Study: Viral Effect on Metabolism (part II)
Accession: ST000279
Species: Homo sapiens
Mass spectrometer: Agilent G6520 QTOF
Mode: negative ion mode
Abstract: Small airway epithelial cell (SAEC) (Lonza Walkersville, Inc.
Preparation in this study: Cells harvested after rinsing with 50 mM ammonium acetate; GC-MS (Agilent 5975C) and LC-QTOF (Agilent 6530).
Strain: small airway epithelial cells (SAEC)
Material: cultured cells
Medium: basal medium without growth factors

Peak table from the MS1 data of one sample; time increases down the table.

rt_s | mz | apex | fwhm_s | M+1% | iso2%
539 | 195.049 | 1.3e3 | 15 | - | -
539 | 608.386 | 1.3e3 | 7 | - | -
539 | 449.286 | 1.2e3 | 12 | - | -
539 | 599.367 | 1.1e3 | 5 | - | -
540 | 194.985 | 1.6e3 | 6 | - | -
540 | 215.037 | 1.5e3 | 11 | - | -
540 | 285.264 | 1.4e3 | 18 | - | -
541 | 263.100 | 1.6e3 | 17 | - | -
541 | 470.252 | 1.4e3 | 24 | - | -
541 | 369.098 | 1.1e3 | 12 | - | -
542 | 407.277 | 2.0e3 | 90 | - | -
542 | 275.219 | 1.5e3 | 87 | - | -
543 | 186.113 | 1.5e3 | 15 | - | -
543 | 254.074 | 1.4e3 | 43 | - | -
544 | 174.958 | 1.5e3 | 28 | - | -
544 | 517.277 | 1.1e3 | 13 | - | -
545 | 423.096 | 1.2e3 | 23 | - | -
545 | 489.292 | 1.1e3 | 15 | - | -
546 | 502.254 | 1.4e3 | 27 | - | -
546 | 311.172 | 1.2e3 | 16 | - | -
546 | 312.988 | 1.1e3 | 29 | - | -
546 | 285.261 | 1.1e3 | 16 | - | -
546 | 435.266 | 1.1e3 | 18 | - | -
547 | 459.302 | 1.6e3 | 6 | - | -
547 | 210.917 | 1.3e3 | 20 | - | -
547 | 391.237 | 1.3e3 | 26 | - | -
547 | 417.263 | 1.2e3 | 11 | - | -
547 | 446.272 | 1.2e3 | 9 | - | -
547 | 195.042 | 1.2e3 | 34 | - | -
548 | 239.056 | 1.9e3 | 48 | - | -
548 | 244.985 | 1.4e3 | 83 | - | -
548 | 250.039 | 1.2e3 | 10 | - | -
549 | 262.074 | 2.2e3 | 29 | - | -
549 | 267.146 | 1.3e3 | 19 | - | -
549 | 352.854 | 1.2e3 | 17 | - | -
549 | 372.118 | 1.1e3 | 19 | - | -
551 | 448.262 | 2.2e3 | 183 | - | -
551 | 459.309 | 1.8e3 | 5 | - | -
551 | 174.956 | 1.6e3 | 15 | - | -
551 | 155.947 | 1.3e3 | 49 | - | -
551 | 441.107 | 1.2e3 | 40 | - | -
552 | 424.974 | 1.5e3 | 15 | - | -
552 | 317.093 | 1.4e3 | 18 | - | -
552 | 221.033 | 1.3e3 | 17 | - | -
553 | 234.051 | 1.6e3 | 10 | - | -
553 | 430.973 | 1.5e3 | 217 | - | -
553 | 446.268 | 1.1e3 | 8 | - | -
553 | 254.074 | 1.1e3 | 8 | - | -
553 | 462.275 | 1.1e3 | 18 | - | -
554 | 263.046 | 2.0e3 | 24 | - | -
554 | 474.266 | 1.2e3 | 29 | - | -
555 | 291.102 | 2.4e3 | 12 | - | -
555 | 461.286 | 1.6e3 | 28 | - | -
555 | 473.284 | 1.6e3 | 34 | - | -
555 | 267.143 | 1.3e3 | 16 | - | -
556 | 132.997 | 1.7e3 | 80 | - | -
556 | 318.148 | 1.6e3 | 166 | - | -
556 | 165.022 | 1.6e3 | 34 | - | -
556 | 344.993 | 1.5e3 | 20 | - | -
556 | 529.283 | 1.1e3 | 24 | - | -
557 | 178.979 | 1.2e3 | 36 | - | -
558 | 391.232 | 1.4e3 | 5 | - | -
559 | 397.135 | 1.2e3 | 65 | - | -
560 | 232.926 | 1.3e3 | 13 | - | -
560 | 352.036 | 1.2e3 | 34 | - | -
561 | 248.052 | 2.2e3 | 18 | - | -
561 | 564.341 | 1.2e3 | 61 | - | -
561 | 391.240 | 1.2e3 | 8 | - | -
561 | 352.098 | 1.2e3 | 10 | - | -
562 | 307.016 | 1.6e3 | 35 | - | -
562 | 341.030 | 1.3e3 | 52 | - | -
562 | 311.169 | 1.2e3 | 67 | - | -
563 | 183.007 | 1.3e3 | 50 | - | -
564 | 286.047 | 1.7e3 | 183 | - | -
564 | 263.103 | 1.5e3 | 34 | - | -
564 | 347.086 | 1.4e3 | 23 | - | -
564 | 383.121 | 1.3e3 | 23 | - | -
564 | 497.275 | 1.1e3 | 20 | - | -
565 | 194.986 | 2.1e3 | 49 | - | -
565 | 116.999 | 1.3e3 | 13 | - | -
566 | 165.025 | 1.3e3 | 20 | - | -
566 | 388.815 | 1.3e3 | 77 | - | -
566 | 430.247 | 1.2e3 | 52 | - | -
566 | 599.374 | 1.1e3 | 36 | - | -
567 | 472.258 | 1.4e3 | 30 | - | -
567 | 119.136 | 1.3e3 | 6 | - | -
567 | 321.210 | 1.1e3 | 25 | - | -
568 | 780.953 | 1.2e3 | 25 | - | -
568 | 145.032 | 1.1e3 | 70 | - | -
569 | 269.246 | 1.6e3 | 69 | - | -
569 | 235.002 | 1.4e3 | 23 | - | -
569 | 423.097 | 1.2e3 | 27 | - | -
569 | 529.275 | 1.1e3 | 17 | - | -
570 | 261.127 | 1.8e3 | 79 | - | -
570 | 511.306 | 1.3e3 | 7 | - | -
570 | 369.102 | 1.1e3 | 9 | - | -
571 | 271.023 | 1.8e3 | 9 | - | -
571 | 434.287 | 1.7e3 | 41 | - | -
571 | 317.093 | 1.4e3 | 21 | - | -
571 | 347.011 | 1.2e3 | 106 | - | -
572 | 261.057 | 2.4e3 | 126 | - | -
572 | 285.264 | 1.3e3 | 17 | - | -
572 | 312.987 | 1.3e3 | 9 | - | -
572 | 431.173 | 1.1e3 | 13 | - | -
573 | 304.169 | 1.4e3 | 120 | - | -
573 | 391.237 | 1.2e3 | 10 | - | -
574 | 248.055 | 2.3e3 | 17 | - | -
574 | 235.043 | 1.6e3 | 42 | - | -
574 | 441.112 | 1.2e3 | 20 | - | -
575 | 276.052 | 1.6e3 | 13 | - | -
575 | 503.271 | 1.3e3 | 16 | - | -
576 | 215.036 | 2.5e3 | 135 | - | -
577 | 196.996 | 2.2e3 | 44 | - | -
577 | 461.289 | 1.8e3 | 34 | - | -
578 | 337.232 | 2.2e3 | 132 | - | -
578 | 263.104 | 1.5e3 | 18 | - | -
578 | 174.956 | 1.4e3 | 14 | - | -
579 | 434.288 | 1.5e3 | 20 | - | -
579 | 377.187 | 1.4e3 | 18 | - | -
580 | 462.278 | 1.4e3 | 23 | - | -
580 | 609.360 | 1.2e3 | 103 | - | -
581 | 334.145 | 1.8e3 | 80 | - | -
581 | 165.024 | 1.3e3 | 5 | - | -
582 | 156.956 | 2.3e3 | 10 | - | -
582 | 441.103 | 1.3e3 | 8 | - | -
583 | 137.034 | 1.7e3 | 21 | - | -
583 | 307.021 | 1.3e3 | 11 | - | -
584 | 390.249 | 1.4e3 | 48 | - | -
584 | 417.267 | 1.3e3 | 11 | - | -
584 | 463.284 | 1.3e3 | 42 | - | -
584 | 128.036 | 1.2e3 | 14 | - | -
585 | 494.291 | 1.4e3 | 76 | - | -
585 | 235.001 | 1.3e3 | 61 | - | -
585 | 908.053 | 1.2e3 | 552 | - | -
586 | 459.307 | 1.6e3 | 32 | - | -
586 | 287.102 | 1.6e3 | 6 | - | -
587 | 544.967 | 1.3e3 | 11 | - | -
587 | 474.261 | 1.1e3 | 6 | - | -
588 | 435.278 | 1.3e3 | 25 | - | -
589 | 459.066 | 2.4e3 | 17 | - | -
589 | 663.358 | 1.2e3 | 87 | - | -
589 | 186.975 | 1.1e3 | 13 | - | -
589 | 431.174 | 1.1e3 | 11 | - | -
590 | 235.181 | 2.1e3 | 185 | - | -
590 | 178.983 | 1.3e3 | 29 | - | -
590 | 495.279 | 1.2e3 | 47 | - | -
590 | 486.251 | 1.1e3 | 20 | - | -
591 | 489.290 | 1.4e3 | 38 | - | -
591 | 344.993 | 1.4e3 | 14 | - | -
591 | 307.017 | 1.3e3 | 26 | - | -
591 | 321.210 | 1.2e3 | 8 | - | -
592 | 470.253 | 1.6e3 | 55 | - | -
592 | 497.281 | 1.4e3 | 32 | - | -
592 | 383.122 | 1.1e3 | 15 | - | -
592 | 531.282 | 1.1e3 | 14 | - | -
593 | 544.963 | 1.2e3 | 43 | - | -
594 | 983.996 | 1.9e3 | 126 | - | -
594 | 176.929 | 1.5e3 | 28 | - | -
594 | 730.953 | 1.3e3 | 27 | - | -
594 | 418.253 | 1.2e3 | 10 | - | -
594 | 417.260 | 1.2e3 | 15 | - | -
594 | 419.237 | 1.1e3 | 10 | - | -
596 | 198.967 | 2.3e3 | 24 | - | -
596 | 318.148 | 1.6e3 | 52 | - | -
596 | 183.007 | 1.4e3 | 31 | - | -
596 | 275.053 | 1.3e3 | 10 | - | -
597 | 235.044 | 1.5e3 | 9 | - | -
597 | 365.248 | 1.4e3 | 14 | - | -
597 | 325.186 | 1.3e3 | 20 | - | -
597 | 514.283 | 1.2e3 | 13 | - | -
597 | 372.117 | 1.2e3 | 35 | - | -
598 | 463.289 | 1.4e3 | 24 | - | -
598 | 591.334 | 1.2e3 | 41 | - | -
599 | 317.091 | 1.2e3 | 27 | - | -
600 | 275.106 | 2.4e3 | 8 | - | -
600 | 234.049 | 2.0e3 | 119 | - | -
600 | 480.970 | 1.4e3 | 229 | - | -
600 | 511.314 | 1.3e3 | 7 | - | -
600 | 178.046 | 1.3e3 | 26 | - | -
600 | 353.027 | 1.2e3 | 29 | - | -
600 | 305.033 | 1.2e3 | 13 | - | -
600 | 244.986 | 1.1e3 | 11 | - | -
601 | 174.956 | 1.7e3 | 26 | - | -
601 | 501.265 | 1.2e3 | 10 | - | -
601 | 514.290 | 1.1e3 | 7 | - | -
602 | 248.053 | 2.3e3 | 38 | - | -
602 | 444.972 | 1.7e3 | 123 | - | -
602 | 327.015 | 1.7e3 | 57 | - | -
602 | 513.286 | 1.2e3 | 7 | - | -
603 | 472.250 | 1.5e3 | 16 | - | -
603 | 515.293 | 1.5e3 | 14 | - | -
603 | 276.051 | 1.5e3 | 46 | - | -
603 | 352.860 | 1.4e3 | 26 | - | -
603 | 529.282 | 1.3e3 | 51 | - | -
603 | 217.079 | 1.2e3 | 15 | - | -
604 | 287.100 | 1.7e3 | 35 | - | -
604 | 321.207 | 1.2e3 | 15 | - | -
605 | 217.008 | 1.3e3 | 17 | - | -
605 | 119.136 | 1.1e3 | 15 | - | -
606 | 391.235 | 1.4e3 | 22 | - | -
606 | 304.173 | 1.3e3 | 8 | - | -
606 | 312.988 | 1.2e3 | 7 | - | -
607 | 156.987 | 1.4e3 | 14 | - | -
607 | 263.048 | 1.3e3 | 30 | - | -
607 | 515.285 | 1.3e3 | 14 | - | -
608 | 265.028 | 1.1e3 | 35 | - | -
609 | 325.184 | 1.5e3 | 19 | - | -
609 | 350.865 | 1.4e3 | 29 | - | -
610 | 194.985 | 1.5e3 | 22 | - | -
610 | 183.007 | 1.4e3 | 70 | - | -
610 | 621.355 | 1.2e3 | 11 | - | -
611 | 101.024 | 2.4e3 | 20 | - | -
611 | 418.251 | 1.6e3 | 43 | - | -
612 | 494.296 | 1.4e3 | 10 | - | -
612 | 489.298 | 1.3e3 | 17 | - | -
613 | 472.255 | 1.6e3 | 30 | - | -
613 | 417.262 | 1.2e3 | 10 | - | -
614 | 132.013 | 1.4e3 | 131 | - | -
614 | 246.899 | 1.3e3 | 38 | - | -
615 | 165.024 | 1.4e3 | 11 | - | -
615 | 329.068 | 1.3e3 | 7 | - | -
616 | 680.955 | 1.4e3 | 29 | - | -
616 | 195.041 | 1.3e3 | 16 | - | -
616 | 145.019 | 1.2e3 | 17 | - | -
616 | 517.280 | 1.2e3 | 75 | - | -
617 | 511.309 | 1.3e3 | 7 | - | -
617 | 502.250 | 1.2e3 | 9 | - | -
618 | 94.981 | 2.1e3 | 136 | - | -
618 | 267.145 | 1.1e3 | 31 | - | -
619 | 235.044 | 1.5e3 | 17 | - | -
619 | 125.043 | 1.4e3 | 29 | - | -
619 | 446.274 | 1.3e3 | 10 | - | -
619 | 488.265 | 1.1e3 | 25 | - | -
619 | 329.075 | 1.1e3 | 8 | - | -
620 | 463.290 | 1.3e3 | 13 | - | -
620 | 354.854 | 1.2e3 | 187 | - | -
621 | 135.030 | 2.3e3 | 16 | - | -
621 | 162.962 | 1.3e3 | 34 | - | -
622 | 204.966 | 1.9e3 | 42 | - | -
623 | 417.268 | 1.5e3 | 12 | - | -
623 | 361.190 | 1.3e3 | 81 | - | -
624 | 459.304 | 1.7e3 | 10 | - | -
624 | 263.103 | 1.5e3 | 19 | - | -
624 | 275.056 | 1.4e3 | 5 | - | -
624 | 511.304 | 1.3e3 | 8 | - | -
624 | 377.192 | 1.1e3 | 20 | - | -
625 | 277.010 | 2.2e3 | 59 | - | -
625 | 165.020 | 1.6e3 | 15 | - | -
625 | 353.022 | 1.2e3 | 11 | - | -
625 | 625.382 | 1.1e3 | 17 | - | -
626 | 254.961 | 2.4e3 | 53 | - | -
626 | 449.286 | 1.5e3 | 23 | - | -
626 | 307.020 | 1.3e3 | 15 | - | -
627 | 538.322 | 1.2e3 | 8 | - | -
628 | 271.029 | 1.9e3 | 16 | - | -
628 | 305.027 | 1.4e3 | 28 | - | -
628 | 583.341 | 1.2e3 | 13 | - | -
628 | 543.289 | 1.1e3 | 27 | - | -
629 | 297.047 | 1.2e3 | 7 | - | -
631 | 285.263 | 1.1e3 | 21 | - | -
631 | 171.103 | 1.1e3 | 25 | - | -
632 | 316.062 | 1.5e3 | 124 | - | -
632 | 269.244 | 1.4e3 | 39 | - | -
633 | 261.126 | 1.7e3 | 22 | - | -
634 | 248.051 | 2.2e3 | 20 | - | -
634 | 360.992 | 1.9e3 | 65 | - | -
634 | 174.956 | 1.7e3 | 24 | - | -
634 | 609.360 | 1.5e3 | 62 | - | -
634 | 287.101 | 1.2e3 | 81 | - | -
634 | 500.263 | 1.2e3 | 9 | - | -
634 | 222.928 | 1.1e3 | 82 | - | -
635 | 353.024 | 1.5e3 | 48 | - | -
635 | 235.043 | 1.4e3 | 17 | - | -
635 | 309.034 | 1.1e3 | 20 | - | -
636 | 254.959 | 2.2e3 | 12 | - | -
636 | 232.923 | 1.6e3 | 63 | - | -
636 | 630.958 | 1.3e3 | 25 | - | -
636 | 486.252 | 1.2e3 | 7 | - | -
636 | 235.000 | 1.1e3 | 20 | - | -
637 | 391.240 | 1.7e3 | 31 | - | -
637 | 325.188 | 1.3e3 | 57 | - | -
638 | 178.982 | 1.5e3 | 53 | - | -
638 | 517.286 | 1.3e3 | 9 | - | -
638 | 329.071 | 1.2e3 | 23 | - | -
638 | 441.105 | 1.2e3 | 25 | - | -
638 | 458.266 | 1.1e3 | 6 | - | -
639 | 271.031 | 2.2e3 | 10 | - | -
639 | 472.259 | 1.7e3 | 9 | - | -
639 | 500.256 | 1.3e3 | 10 | - | -
639 | 665.334 | 1.3e3 | 23 | - | -
639 | 195.040 | 1.2e3 | 5 | - | -
640 | 475.294 | 1.6e3 | 104 | - | -
640 | 449.282 | 1.5e3 | 13 | - | -
641 | 217.004 | 1.5e3 | 53 | - | -
641 | 347.089 | 1.2e3 | 18 | - | -
642 | 246.980 | 2.4e3 | 77 | - | -
642 | 459.307 | 2.3e3 | 47 | - | -
642 | 164.978 | 2.1e3 | 108 | - | -
642 | 352.860 | 1.7e3 | 100 | - | -
642 | 449.972 | 1.3e3 | 73 | - | -
643 | 194.057 | 1.4e3 | 75 | - | -
643 | 361.193 | 1.1e3 | 11 | - | -
644 | 196.996 | 1.7e3 | 68 | - | -
644 | 511.312 | 1.5e3 | 21 | - | -
644 | 344.990 | 1.1e3 | 15 | - | -
645 | 254.960 | 2.1e3 | 80 | - | -
645 | 350.868 | 1.8e3 | 95 | - | -
645 | 162.961 | 1.5e3 | 53 | - | -
646 | 261.055 | 1.9e3 | 9 | - | -
646 | 503.275 | 1.2e3 | 6 | - | -
646 | 416.842 | 1.2e3 | 89 | - | -
647 | 142.020 | 2.1e3 | 115 | - | -
647 | 262.074 | 2.1e3 | 124 | - | -
647 | 449.289 | 1.7e3 | 16 | - | -
647 | 663.358 | 1.5e3 | 53 | - | -
647 | 488.267 | 1.3e3 | 25 | - | -
647 | 295.016 | 1.1e3 | 38 | - | -
648 | 469.264 | 1.4e3 | 7 | - | -
648 | 661.363 | 1.3e3 | 6 | - | -
648 | 242.950 | 1.2e3 | 36 | - | -
649 | 246.899 | 1.7e3 | 70 | - | -
649 | 502.255 | 1.6e3 | 55 | - | -
649 | 513.283 | 1.4e3 | 8 | - | -
649 | 435.276 | 1.4e3 | 10 | - | -
649 | 347.210 | 1.1e3 | 24 | - | -
650 | 360.991 | 1.9e3 | 54 | - | -
650 | 176.929 | 1.7e3 | 114 | - | -
650 | 334.149 | 1.4e3 | 9 | - | -
650 | 460.289 | 1.1e3 | 31 | - | -
651 | 418.252 | 1.7e3 | 16 | - | -
651 | 474.270 | 1.5e3 | 21 | - | -
651 | 531.279 | 1.1e3 | 22 | - | -
652 | 434.290 | 2.2e3 | 43 | - | -
652 | 400.867 | 1.9e3 | 68 | - | -
652 | 462.281 | 1.3e3 | 9 | - | -
652 | 317.100 | 1.2e3 | 19 | - | -
652 | 543.296 | 1.2e3 | 25 | - | -
653 | 262.077 | 1.9e3 | 14 | - | -
653 | 235.001 | 1.2e3 | 9 | - | -
653 | 603.345 | 1.1e3 | 77 | - | -
654 | 318.146 | 1.5e3 | 20 | - | -
654 | 270.940 | 1.4e3 | 51 | - | -
654 | 502.260 | 1.3e3 | 8 | - | -
655 | 307.018 | 1.3e3 | 19 | - | -
655 | 383.118 | 1.2e3 | 19 | - | -
655 | 592.328 | 1.2e3 | 74 | - | -
655 | 375.008 | 1.1e3 | 39 | - | -
656 | 688.385 | 1.1e3 | 66 | - | -
657 | 204.966 | 2.2e3 | 39 | - | -
657 | 444.249 | 1.2e3 | 30 | - | -
657 | 195.041 | 1.1e3 | 8 | - | -
659 | 543.290 | 1.3e3 | 7 | - | -
659 | 647.368 | 1.2e3 | 44 | - | -
660 | 881.020 | 1.4e3 | 242 | - | -
660 | 242.949 | 1.2e3 | 14 | - | -
661 | 608.379 | 1.6e3 | 7 | - | -
661 | 480.970 | 1.3e3 | 57 | - | -
661 | 431.178 | 1.2e3 | 9 | - | -
661 | 232.921 | 1.2e3 | 10 | - | -
663 | 435.284 | 1.4e3 | 10 | - | -
663 | 339.201 | 1.2e3 | 5 | - | -
663 | 415.164 | 1.1e3 | 32 | - | -
664 | 307.017 | 1.2e3 | 7 | - | -
665 | 156.987 | 1.7e3 | 9 | - | -
666 | 297.078 | 2.0e3 | 11 | - | -
666 | 494.295 | 1.7e3 | 59 | - | -
666 | 511.307 | 1.5e3 | 29 | - | -
667 | 194.982 | 1.5e3 | 61 | - | -
667 | 178.984 | 1.4e3 | 116 | - | -
667 | 643.343 | 1.1e3 | 28 | - | -
668 | 217.002 | 1.4e3 | 12 | - | -
668 | 456.259 | 1.2e3 | 29 | - | -
668 | 455.124 | 1.1e3 | 32 | - | -
669 | 503.281 | 1.4e3 | 18 | - | -
669 | 341.028 | 1.3e3 | 30 | - | -
669 | 270.941 | 1.3e3 | 34 | - | -
669 | 317.092 | 1.1e3 | 17 | - | -
670 | 165.021 | 2.1e3 | 65 | - | -
670 | 529.284 | 1.8e3 | 52 | - | -
670 | 263.104 | 1.4e3 | 46 | - | -
671 | 277.050 | 1.7e3 | 18 | - | -
671 | 488.275 | 1.4e3 | 23 | - | -
671 | 406.244 | 1.1e3 | 28 | - | -
672 | 244.906 | 2.2e3 | 131 | - | -
672 | 271.024 | 1.7e3 | 15 | - | -
672 | 580.962 | 1.4e3 | 38 | - | -
672 | 486.248 | 1.4e3 | 7 | - | -
673 | 230.990 | 2.5e3 | 20 | - | -
673 | 515.292 | 2.4e3 | 70 | - | -
673 | 499.285 | 1.2e3 | 11 | - | -
673 | 516.279 | 1.2e3 | 8 | - | -
673 | 256.030 | 1.1e3 | 19 | - | -
674 | 472.252 | 1.9e3 | 44 | - | -
674 | 325.191 | 1.2e3 | 15 | - | -
675 | 469.259 | 1.5e3 | 59 | - | -
675 | 275.055 | 1.4e3 | 26 | - | -
677 | 310.878 | 2.4e3 | 42 | - | -
677 | 503.273 | 1.6e3 | 15 | - | -
677 | 323.202 | 1.2e3 | 36 | - | -
677 | 311.170 | 1.1e3 | 13 | - | -
